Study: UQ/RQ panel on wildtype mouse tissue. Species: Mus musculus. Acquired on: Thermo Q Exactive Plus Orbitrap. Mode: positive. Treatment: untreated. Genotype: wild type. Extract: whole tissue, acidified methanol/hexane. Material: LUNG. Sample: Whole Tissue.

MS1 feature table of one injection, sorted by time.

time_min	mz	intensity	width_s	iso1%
4.31	652.556	3.2e4	16	-
4.31	681.420	3.1e4	6	-
4.31	728.395	3.1e4	10	-
4.31	738.631	2.9e4	9	-
4.31	841.556	2.3e4	10	-
4.31	955.738	2.3e4	3	-
4.31	704.501	2.3e4	9	-
4.31	764.643	2.0e4	3	-
4.32	833.564	5.0e4	15	-
4.32	640.344	4.0e4	21	-
4.32	930.724	4.0e4	7	-
4.32	824.676	3.9e4	12	-
4.32	659.528	3.9e4	7	-
4.32	742.575	3.6e4	15	-
4.32	972.748	3.6e4	17	-
4.32	636.422	3.2e4	12	-
4.32	692.034	3.1e4	9	-
4.32	860.564	3.1e4	7	-
4.32	971.741	2.8e4	5	-
4.32	942.724	2.8e4	7	-
4.32	660.510	2.8e4	5	-
4.32	725.451	2.4e4	30	-
4.32	736.507	2.2e4	7	-
4.32	714.556	2.2e4	9	-
4.33	808.683	5.1e4	12	-
4.33	647.458	5.0e4	20	-
4.33	732.425	4.9e4	30	-
4.33	809.525	4.7e4	10	-
4.33	842.692	4.7e4	14	-
4.33	953.711	4.1e4	12	66
4.33	600.471	4.0e4	10	-
4.33	675.499	3.9e4	7	-
4.33	804.594	2.6e4	4	-
4.33	638.565	2.5e4	7	-
4.33	815.541	2.5e4	5	-
4.33	888.758	2.5e4	12	-
4.34	700.410	5.3e4	22	-
4.34	861.617	5.2e4	15	-
4.34	695.437	5.1e4	8	-
4.34	889.666	4.9e4	14	-
4.34	828.677	4.9e4	3	-
4.34	766.511	4.8e4	20	-
4.34	903.584	4.7e4	12	-
4.34	702.412	4.6e4	16	-
4.34	899.680	4.6e4	8	-
4.34	797.538	4.6e4	14	-
4.34	767.483	4.5e4	18	27
4.34	846.633	4.3e4	20	-
4.34	622.432	4.0e4	6	-
4.34	947.632	3.9e4	5	-
4.34	900.665	3.9e4	15	-
4.34	761.586	3.8e4	6	-
4.34	849.583	3.4e4	10	-
4.34	906.528	3.4e4	19	-
4.34	789.537	3.3e4	6	70
4.34	636.414	3.3e4	14	-
4.34	627.397	3.3e4	8	-
4.34	769.609	3.3e4	10	-
4.34	844.639	3.2e4	7	-
4.34	706.476	3.1e4	4	-
4.34	743.572	3.1e4	16	-
4.34	650.426	3.0e4	2	-
4.34	975.725	2.9e4	7	-
4.34	657.380	2.8e4	22	-
4.34	711.438	2.4e4	5	-
4.34	845.501	2.4e4	10	-
4.34	602.605	2.4e4	6	-
4.34	776.453	2.3e4	7	-
4.34	616.595	2.3e4	22	-
4.34	810.670	2.3e4	4	-
4.34	768.632	2.2e4	6	-
4.36	618.411	3.4e4	8	-
4.36	959.710	2.8e4	3	-
4.36	808.116	2.8e4	7	-
4.36	890.637	2.5e4	15	-
4.37	924.636	5.3e4	7	-
4.37	604.446	3.4e4	9	-
4.37	904.602	3.3e4	4	-
4.37	726.598	3.1e4	7	-
4.37	648.461	3.1e4	5	-
4.37	797.164	2.0e4	2	-
4.38	873.640	3.6e4	8	-
4.38	711.423	3.4e4	9	-
4.39	852.723	3.1e4	6	-
4.40	945.722	4.0e4	10	-
4.40	643.459	3.7e4	2	-
4.40	894.174	3.3e4	6	-
4.40	768.619	2.7e4	17	-
4.40	811.655	2.3e4	3	-
4.41	930.723	4.6e4	14	-
4.41	847.632	4.4e4	18	-
4.41	796.675	4.1e4	12	-
4.41	758.466	4.0e4	23	-
4.41	816.638	3.4e4	19	-
4.41	851.573	3.3e4	4	-
4.41	769.613	3.1e4	3	-
4.41	715.570	3.1e4	12	-
4.41	783.621	2.9e4	4	-
4.41	923.201	2.4e4	4	-
4.41	781.506	2.4e4	17	-
4.41	698.553	2.4e4	7	-
4.41	890.771	2.0e4	5	-
4.41	872.745	2.0e4	10	-
4.41	992.658	2.0e4	4	-
4.42	659.534	4.0e4	7	-
4.42	633.417	3.6e4	8	-
4.42	604.609	3.5e4	22	-
4.42	942.733	3.3e4	5	-
4.42	681.489	3.1e4	6	-
4.42	741.576	3.0e4	18	-
4.42	872.642	2.7e4	10	-
4.42	710.614	2.2e4	4	-
4.42	853.698	2.2e4	4	-
4.43	627.408	5.4e4	2	-
4.43	855.654	5.2e4	11	-
4.43	926.701	5.1e4	15	-
4.43	952.680	4.8e4	14	-
4.43	631.626	4.7e4	17	-
4.43	771.434	4.2e4	20	42
4.43	755.578	3.4e4	3	-
4.43	687.522	2.8e4	4	-
4.43	834.570	2.8e4	5	-
4.43	717.563	2.7e4	10	-
4.43	788.469	2.5e4	17	-
4.43	701.546	2.5e4	3	-
4.43	818.623	2.4e4	6	-
4.43	878.596	2.4e4	7	-
4.43	854.589	2.0e4	6	-
4.44	615.622	4.3e4	11	-
4.44	906.648	4.0e4	12	-
4.44	962.728	3.4e4	7	-
4.45	968.638	5.0e4	4	-
4.45	626.597	3.7e4	11	-
4.45	702.412	3.1e4	4	-
4.45	666.440	3.0e4	7	-
4.45	694.622	2.9e4	7	-
4.45	958.737	2.3e4	4	-
4.45	802.480	2.2e4	12	-
4.45	715.438	2.1e4	4	-
4.46	809.524	4.2e4	5	-
4.46	667.409	3.8e4	9	-
4.46	738.477	2.9e4	4	-
4.46	724.479	2.4e4	6	-
4.46	602.593	2.2e4	3	-
4.47	678.592	3.6e4	6	-
4.47	636.579	2.7e4	7	-
4.47	778.673	2.7e4	4	-
4.47	750.652	2.6e4	10	-
4.47	609.570	2.4e4	7	-
4.47	643.536	2.3e4	5	-
4.48	748.521	5.1e4	18	-
4.48	874.623	4.8e4	6	78
4.48	726.585	4.3e4	5	-
4.48	736.638	4.0e4	7	-
4.48	853.564	3.9e4	6	-
4.48	961.721	3.9e4	13	-
4.48	722.624	3.5e4	3	-
4.48	638.577	3.2e4	6	-
4.48	703.483	2.8e4	6	-
4.49	746.572	5.2e4	8	-
4.49	751.487	5.0e4	23	-
4.49	847.617	4.8e4	4	-
4.49	615.494	4.6e4	5	-
4.49	813.505	4.1e4	4	-
4.49	973.746	4.0e4	24	-
4.49	738.645	3.4e4	12	-
4.49	710.633	2.7e4	7	-
4.49	987.735	2.4e4	5	-
4.49	696.630	2.3e4	7	-
4.50	800.635	4.9e4	7	-
4.50	735.498	4.9e4	6	-
4.50	901.672	4.5e4	6	-
4.50	965.683	3.9e4	8	-
4.50	648.469	3.6e4	4	-
4.50	633.532	3.4e4	2	-
4.50	718.526	3.4e4	8	-
4.50	713.570	3.2e4	6	-
4.50	681.506	3.1e4	2	-
4.51	916.692	5.5e4	7	-
4.51	683.539	5.5e4	2	-
4.51	767.656	5.4e4	4	-
4.51	727.588	5.1e4	6	-
4.51	614.484	4.8e4	32	-
4.51	702.549	4.8e4	6	-
4.51	781.608	4.7e4	3	-
4.51	690.506	4.7e4	4	-
4.51	765.503	4.5e4	17	-
4.51	797.645	4.4e4	28	-
4.51	722.490	4.3e4	5	-
4.51	716.579	4.0e4	4	-
4.51	645.441	3.9e4	7	-
4.51	975.718	3.9e4	6	78
4.51	767.498	3.8e4	5	-
4.51	790.562	3.7e4	6	-
4.51	807.546	3.6e4	6	-
4.51	991.647	3.3e4	17	-
4.51	985.717	3.0e4	3	-
4.51	851.735	2.8e4	6	-
4.51	997.685	2.1e4	6	-
4.51	852.571	2.0e4	3	-
